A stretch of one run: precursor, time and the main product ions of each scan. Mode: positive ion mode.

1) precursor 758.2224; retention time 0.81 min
strong (>30%): 280.9774 429.0929 503.0676
medium (5-30%): 341.0443 354.9825 604.3978 673.2498 698.7659 714.5283 739.9299 740.8076
weak (<5%): 503.8572 573.5705 626.0577 627.7537 633.8907 639.8748 671.6970 684.9384 696.3716 722.1863 737.8633

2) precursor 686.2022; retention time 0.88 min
strong (>30%): 429.1238 431.1039
medium (5-30%): 222.0376 281.0980 341.0352 355.1653 357.1865 370.9464 430.2386 513.4668 530.9514 569.6617 579.1707 581.1198 623.2350 624.9241 626.2046 651.0813 653.1955 668.1584 669.2275 676.4033

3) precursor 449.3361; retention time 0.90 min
strong (>30%): 404.9318 430.9749 432.0367 433.1684
medium (5-30%): 109.0529 141.1448 143.1160 179.0903 290.2110 291.1593 344.8588 350.8061 359.1500 381.7227 385.9862 387.8219 389.0602 390.7673 396.1805 407.0673 413.2774 413.9818

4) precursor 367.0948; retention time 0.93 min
strong (>30%): 308.9470
medium (5-30%): 175.0545 340.0894 349.1020 350.0934
weak (<5%): 117.1113 137.0187 193.1332 233.1728 236.2104 251.0954 269.0562 285.0247 293.1901 307.1178 321.3263 322.9145 325.2367 325.8697 331.1812 332.2177 339.1316

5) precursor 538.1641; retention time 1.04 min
strong (>30%): 505.0848 521.1430
medium (5-30%): 281.0730 283.0526 520.0178
weak (<5%): 282.1076 477.8499 478.8287 489.8527 493.9471 494.7426 502.0570 503.2966

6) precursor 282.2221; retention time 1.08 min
strong (>30%): 265.2154
medium (5-30%): 109.1197 151.1319 212.1382 223.2258 237.9668 239.9988 263.9051
weak (<5%): 96.1175 124.0750 142.1216 164.9395 172.9864 187.2383 191.1209 198.2151 226.2479 234.1633 236.3002 238.9304 241.8714 246.2031

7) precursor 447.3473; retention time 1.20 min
strong (>30%): 141.0181 289.0308 307.0485
medium (5-30%): 85.0817 99.0953 402.8645 403.7761 429.0589 429.9218 431.1024
weak (<5%): 83.0556 134.8877 148.9931 167.0315 275.3229 303.2217 327.8731 329.0935 362.8498 375.0024 386.8586 438.7187

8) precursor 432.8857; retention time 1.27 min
strong (>30%): 320.8528 322.8507
medium (5-30%): 208.8553 210.8637 318.8814
weak (<5%): 99.0009 212.9138 388.9937 415.0896 416.1265

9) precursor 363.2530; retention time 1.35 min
strong (>30%): 247.0302
medium (5-30%): 99.0927 148.9868 265.0641 344.8358 345.9297
weak (<5%): 152.0172 251.0475 265.8846 287.7508 293.0577 303.0543 303.9395 304.8877 317.1974 318.2009 318.9357 321.0342 321.9829 322.9558 327.0279

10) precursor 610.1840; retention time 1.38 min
strong (>30%): 149.0448 221.0840 281.0512 285.0095 299.0613 355.0697
medium (5-30%): 167.0551 225.0429 239.0950 266.9986 326.9665 344.9759 400.9838 415.0406 418.9960
weak (<5%): 147.0659 249.8739 268.9785 339.0404 341.0186 413.1115 461.2645

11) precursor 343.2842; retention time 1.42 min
strong (>30%): 119.0422 231.1709 243.0983 325.0348
medium (5-30%): 101.1091 162.9615 240.2529 282.8934 285.0007 299.0079 299.9571 302.0233 325.9909
weak (<5%): 225.1692 245.1398 254.0146 269.1146 271.0041 281.0482 297.2200 298.1836 302.8658

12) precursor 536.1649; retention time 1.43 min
strong (>30%): 149.0448 281.0508 299.0615 415.0365
medium (5-30%): 147.0654 167.0551 221.0840 223.0631 239.0942 326.9666 341.0171 344.9769 359.0285
weak (<5%): 100.0304 141.1729 225.0424 323.1617 347.9997 355.0716 503.1122

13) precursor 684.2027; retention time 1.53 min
strong (>30%): 149.0449 221.0843 225.0429 285.0095 341.0177 355.0701 359.0286
medium (5-30%): 167.0559 239.0953 265.1263 281.0511 299.0613 324.9888 400.9825 430.6919 617.3768
weak (<5%): 146.1130 207.0320 320.3949 326.9385 482.2449 494.2264

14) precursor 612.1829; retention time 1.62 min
strong (>30%): 221.0844 355.0697 356.0710 357.0678
medium (5-30%): 149.0446 167.0573 222.0862 223.0798 239.0935 281.0517 283.0477 285.0107 286.0124 287.0077 299.0615 300.0614 301.0561 402.9820 417.0406 420.9931
weak (<5%): 412.7905 584.1799

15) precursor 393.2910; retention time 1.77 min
strong (>30%): 149.0580 149.9510 151.0770 280.2331 281.1789 375.0978 375.8717
medium (5-30%): 114.1152 169.0523 210.9743 261.2758 262.0750 263.1730 279.2080 295.0373 313.7386 333.1875 348.9387 350.0623 350.9053 357.2275 376.8349

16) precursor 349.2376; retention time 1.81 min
strong (>30%): 233.1518 247.1671 331.1417
medium (5-30%): 99.1077 127.0889 136.0419 149.0533 236.7711 251.1553 258.1290 263.8581 264.9287 273.0187 286.9961 289.0694 290.9969 292.0594 304.9794 305.9302 307.8616 331.9537 334.2385

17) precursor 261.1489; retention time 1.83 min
strong (>30%): 216.8956 243.2220
medium (5-30%): 163.0067 173.1977 205.1384 215.1356 217.9036 219.0641 219.9374 225.1290 233.1229 244.0504 245.0174
weak (<5%): 135.1053 149.1745 160.0278 176.9453 189.8403 191.1441 201.0036 202.0155 230.9203

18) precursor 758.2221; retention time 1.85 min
strong (>30%): 280.9805 429.0877 503.0527
medium (5-30%): 220.9930 295.0971 340.9849 355.0935 415.0063 659.8956 714.4075 740.1785 741.1534 749.8711
weak (<5%): 265.1609 298.9276 639.9490 651.8000 668.7255 694.9565 697.7006 721.9449 752.4637

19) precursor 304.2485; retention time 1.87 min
strong (>30%): 244.2092 248.1539 258.2519 260.1519 262.8911 276.1620 285.9689 287.1444
medium (5-30%): 113.0967 164.8802 177.2069 214.1179 217.9696 230.2169 233.1205 242.1843 245.1654 246.8394 258.9595 261.9489 273.9906 281.3123

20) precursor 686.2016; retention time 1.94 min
strong (>30%): 429.1517 430.1513 431.0732
medium (5-30%): 340.9730 343.0335 355.0229 356.1683 357.0747 626.0503 650.2955 667.8159 668.5667
weak (<5%): 207.0181 221.0864 371.0656 447.1129 600.6320 620.0125 626.8317 641.6834 642.7079 669.2882

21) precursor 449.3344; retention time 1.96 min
strong (>30%): 431.0304 432.0841
medium (5-30%): 108.9404 207.2563 290.2737 291.1571 308.1696 319.0140 328.0186 345.1067 363.9604 370.0655 387.2132 388.9146 405.9550 407.6538 408.8454 413.0310 413.7440 422.8894 433.0105 440.7148

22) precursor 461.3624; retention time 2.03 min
strong (>30%): 141.0787 155.0104 289.1073 376.8344 400.8389 402.9662 416.7031 417.9349 426.0946 442.8628 443.7478 444.7609
medium (5-30%): 153.1094 202.0599 303.1862 307.0873 362.9360 375.8891 381.7617 401.8584 420.1589 425.1626

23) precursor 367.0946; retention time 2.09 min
strong (>30%): 308.9704 340.1039
medium (5-30%): 175.0791 233.1327 349.1800 349.8517
weak (<5%): 117.0682 184.9200 193.1101 239.2216 243.2314 247.1654 251.1085 266.0512 279.0400 284.9600 291.0104 293.1890 297.2178 307.0526 325.9251 340.7917

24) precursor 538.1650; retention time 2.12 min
strong (>30%): 521.1268
medium (5-30%): 281.0553 283.0350 505.0907 520.2007
weak (<5%): 282.0641 475.6941 476.6512 477.8857 478.7283 480.1906 493.7115 494.8661 496.8456 522.1624 532.6934

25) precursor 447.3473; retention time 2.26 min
strong (>30%): 141.0462 289.0154 307.1988
medium (5-30%): 148.9711 167.0283 403.0912 429.0017 429.9252 431.0189
weak (<5%): 137.0744 183.1191 289.7009 349.2552 361.9397 362.8381 374.9910 382.8883 387.9218 389.0904 411.5015 418.9174 427.2231

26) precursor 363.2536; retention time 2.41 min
strong (>30%): 247.0352
medium (5-30%): 99.1069 148.9930 265.1145 344.9814 346.0217
weak (<5%): 195.1331 245.1325 287.0446 299.1109 303.1414 319.1022 321.7401 322.8022 328.0257

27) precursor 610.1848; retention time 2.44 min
strong (>30%): 149.0451 221.0844 281.0513 285.0099 299.0616 355.0704 400.9848
medium (5-30%): 167.0552 225.0427 239.0952 266.9992 344.9755 415.0369 418.9941
weak (<5%): 106.8877 189.1808 203.0903 226.0751 268.9782 314.1536 359.0277 584.1541

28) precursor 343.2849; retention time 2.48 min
strong (>30%): 231.1914 240.1830 243.1621 325.1386
medium (5-30%): 101.0980 119.0065 245.0832 283.0850 297.1533 299.1402 307.1428 326.0462 327.0232
weak (<5%): 225.1080 227.2158 266.8202 271.0346 279.2303 284.0035 308.1752 312.0086 315.2204

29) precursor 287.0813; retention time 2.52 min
strong (>30%): 177.0333 243.1538 269.0669
medium (5-30%): 213.0187 215.0943 223.1189 225.0384 227.1077 241.1661 251.1836 255.2251 270.1190
weak (<5%): 169.1325 172.9943 177.8271 187.0896 195.2217 197.0897 199.1263 229.2775 233.1617 259.1808

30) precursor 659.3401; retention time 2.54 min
strong (>30%): 350.0871 407.1668 447.1468 627.3051
medium (5-30%): 252.9783 516.3822 544.2538
weak (<5%): 225.0142 310.1726 322.1581 389.2633 407.9987 419.2657 465.1935 579.0236 587.0055 597.2434 613.3895 641.1352 642.0386

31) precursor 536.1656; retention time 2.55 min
strong (>30%): 149.0448 281.0510 299.0615 415.0365
medium (5-30%): 147.0653 167.0553 221.0846 223.0636 239.0947 326.9662 341.0176 344.9764 359.0283
weak (<5%): 103.0393 114.0915 114.9539 225.0430 261.7267 297.0835 355.0680 449.4318 503.1098

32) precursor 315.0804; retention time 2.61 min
strong (>30%): 124.0899 269.0790 271.1273
medium (5-30%): 125.0349 133.0869 174.9252 227.1710 233.1043 243.2802 284.0234 287.0782 297.2509
weak (<5%): 163.0628 257.2788

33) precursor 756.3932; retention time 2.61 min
strong (>30%): 128.0706 225.1232 253.1182 310.1762 350.1710 407.2291 504.2815
medium (5-30%): 156.0655 195.1129 213.1234 375.1722
weak (<5%): 98.0599 116.0705 269.1312 318.1498 361.2229 376.1762 431.2295 432.2336 447.2204 680.3782 724.3686

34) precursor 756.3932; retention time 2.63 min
strong (>30%): 504.2725
medium (5-30%): 350.1240 407.2536 447.2847 486.3162 505.3159 516.4226 544.3558 724.4667 725.3865 737.4673 738.4052 749.8708
weak (<5%): 253.1137 613.3413 641.2726 695.8398 710.4208 712.4810 721.2747 733.7295 739.3434

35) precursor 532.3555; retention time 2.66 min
strong (>30%): 375.1719 431.2343
medium (5-30%): 487.2967 532.3544
weak (<5%): 319.1094

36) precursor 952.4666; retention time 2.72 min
strong (>30%): 561.5292 908.1302 912.7174 934.4968
medium (5-30%): 384.6675 449.2257 522.4617 525.6281 604.1184 613.9534 747.4028 759.4922 854.1603 865.2992 889.4246 893.3983 897.3618 914.4036 924.1006 940.9054 945.1887 949.2319

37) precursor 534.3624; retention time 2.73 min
strong (>30%): 376.1759 377.1783 432.2378 433.2410 489.3033
medium (5-30%): 375.1735 431.2327 488.3015 534.3629
weak (<5%): 95.9168 103.8678 109.1162 125.8511 139.8480 176.9757 263.0447 315.0551 320.1173 321.1133 352.4041 462.7240 525.9632

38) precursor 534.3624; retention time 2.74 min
strong (>30%): 489.2837
medium (5-30%): 432.2376 433.2264 488.3389
weak (<5%): 431.2667 490.1047

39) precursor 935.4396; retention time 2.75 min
strong (>30%): 375.1111 431.1656 487.2768
medium (5-30%): 319.1392 879.6085 917.5569
weak (<5%): 251.0822 263.0327 393.2141 435.2147 449.2258 453.5533 470.3137 643.6844 690.6737 727.5164 822.6162 891.5402 905.6387 916.7604 919.5640 926.2129

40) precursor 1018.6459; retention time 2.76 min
strong (>30%): 533.1746 570.2515 963.4698 974.8143 1000.5370 1001.4199
medium (5-30%): 359.0216 491.2278 569.0733 571.3544 642.5942 731.4607 903.5179 930.8263 944.5283 955.5122 959.4108 962.4371 964.7034 977.0516 1005.0040 1015.3856

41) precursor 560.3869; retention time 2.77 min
strong (>30%): 487.2278 542.2822 543.2944
medium (5-30%): 361.3586 385.3100 388.1571 417.2871 431.2521 459.3333 479.3040 495.0300 497.4215 498.3442 504.9495 508.3822 510.4273 511.0730 515.3157 516.2659 521.3103 525.2319 551.6742

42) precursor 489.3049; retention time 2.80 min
strong (>30%): 376.1759 377.1780
medium (5-30%): 320.1122 321.1152 375.1723 432.2395 433.2409
weak (<5%): 291.2300 319.1106 364.0042 472.2547

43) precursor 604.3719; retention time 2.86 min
strong (>30%): 245.2190 265.3037 319.2926 321.2810
medium (5-30%): 149.0157 163.2099 181.0890 203.2007 238.2721 247.1974 266.2191 270.1176 361.1268 391.2971 516.5243 529.5295 530.6172 548.9771 558.5389 560.5216 586.5836 587.3317

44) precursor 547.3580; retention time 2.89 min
strong (>30%): 295.0454 341.0591 487.2838 529.2944 530.2433
medium (5-30%): 177.0046 253.0259 256.1003 291.1246 299.0406 326.1794 337.0989 355.1196 461.5295 484.4001 489.2931 491.0757 501.2901 502.3759 503.2610 505.1922 531.1291

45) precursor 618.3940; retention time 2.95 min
strong (>30%): 132.1019 375.1717
medium (5-30%): 319.1093 431.2335
weak (<5%): 95.0863 97.0657 97.1014 116.0984 129.0549 201.1118 260.2486 336.2037 353.1268 424.7488 468.7105 479.0581 487.2958

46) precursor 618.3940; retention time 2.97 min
strong (>30%): 487.3207 573.4792 600.3916 601.2885
medium (5-30%): 132.0751 247.9872 431.2925 456.1779 483.2377 488.3098 506.2388 529.3247 536.6160 543.5007 549.5786 550.3292 553.4850 555.4428 558.3199 572.2853 589.1971 604.0232

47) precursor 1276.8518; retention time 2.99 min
strong (>30%): 853.5636 969.3690 975.7107 1014.3185 1184.3378 1223.9639 1232.5872 1233.2942 1241.3815 1254.0573 1258.4316 1268.3998
medium (5-30%): 855.2168 938.6227 1173.5205 1194.7385 1250.1034

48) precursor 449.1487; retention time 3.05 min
strong (>30%): 337.0235 393.0861
medium (5-30%): 177.0674 260.9922 449.1520
weak (<5%): 123.0793 147.1158 193.9476 208.7766 237.0819 247.0786 263.8413 273.0651 275.0214 414.1121

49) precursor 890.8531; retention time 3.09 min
strong (>30%): 591.7961 803.8127 863.8906 872.5446 873.5234
medium (5-30%): 456.3273 521.4266 603.7396 605.5128 608.3712 622.0327 711.0481 715.6211 759.2900 797.8700 830.8737 831.5509 832.6576 845.3071 854.2898 858.7524 859.6223

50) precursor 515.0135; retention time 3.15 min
strong (>30%): 104.9925 186.9955 268.9986

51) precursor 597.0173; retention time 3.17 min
strong (>30%): 433.0367 515.0270
medium (5-30%): 553.1412
weak (<5%): 286.1500 379.0337 393.0633 419.1393 431.0327 448.8991 460.9811 501.0558 513.7559 515.7367 526.9562 527.9752 529.1960 538.9809 546.9876 555.0660 560.1370 582.1798 585.9668

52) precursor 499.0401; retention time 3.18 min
strong (>30%): 104.9925 186.9954 268.9985
medium (5-30%): 171.0218 253.0248
weak (<5%): 128.9538

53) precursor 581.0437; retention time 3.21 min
strong (>30%): 498.9159
medium (5-30%): 416.9576 432.9487 536.9480 549.0704 551.8087 559.1285
weak (<5%): 416.1114 444.9984 469.1727 500.0485 513.0889 515.1705 521.1311 522.9500 542.7701 543.5457 552.6916 558.3727 562.4592 563.9383 566.9764

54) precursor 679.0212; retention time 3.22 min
strong (>30%): 514.9543 597.0468 635.1061 661.0852
medium (5-30%): 531.2744 552.4014 591.1320 611.0002 614.0387 617.0741 619.0024 620.1649 621.1128 622.1862 632.9306 634.4885 646.8702 647.5331 649.9408 656.6889 668.5399 670.6705

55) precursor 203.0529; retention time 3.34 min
strong (>30%): 203.0525
medium (5-30%): 128.9536
weak (<5%): 116.0528 143.8226 146.8232 146.9463 150.0404 161.0953 176.1331 185.0943

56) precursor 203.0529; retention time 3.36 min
strong (>30%): 116.1297 157.0190 161.1315
medium (5-30%): 125.0518 150.1409 173.0745 185.1855 185.9531
weak (<5%): 200.0935

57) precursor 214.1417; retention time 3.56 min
strong (>30%): 157.9512 196.1462
medium (5-30%): 127.1292 128.0773 130.0161 132.1759 138.1004 142.0623 143.1063 144.0408 155.0634 186.2300 197.1305
weak (<5%): 99.1161 135.0268 140.0424 141.0329 153.0345 171.2010 178.1833 179.0294 182.0992

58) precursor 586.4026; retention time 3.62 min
strong (>30%): 210.1517 304.1226 383.6593 400.1017 425.0763 436.3294 455.0441 456.2608 458.3192 466.0587 487.2207 491.2803 497.1806 505.8351 513.8837 519.2244 520.7833 528.5184 542.2529 569.1907 582.0005 584.2508

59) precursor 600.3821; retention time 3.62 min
strong (>30%): 114.0915 375.1716
medium (5-30%): 210.0500 226.0447 431.2337
weak (<5%): 100.1122 128.9538 176.0647 211.0530 226.0231 249.0616 249.9879 319.1108 487.2974

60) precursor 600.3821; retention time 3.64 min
strong (>30%): 487.3301 591.2744
medium (5-30%): 225.9784 397.2509 413.1562 435.0952 469.1049 514.9986 538.1867 539.0981 545.8714 556.3517 582.1614 592.0076
weak (<5%): 210.0535 340.2755 373.4318 470.0645 471.2836 501.3250 565.2115 583.4719

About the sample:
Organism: Homo sapiens
Acquired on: LTQ Orbitrap Velos
Sample: material: cultured lung cells, lipid extract; strain: Calu-3; treatment: mock infection; time: 24 h; extract: MPLEx chloroform/methanol, organic phase (lipids); method: lipidomics LC-MS/MS, positive mode, C18 column, LTQ Orbitrap Velos
Study: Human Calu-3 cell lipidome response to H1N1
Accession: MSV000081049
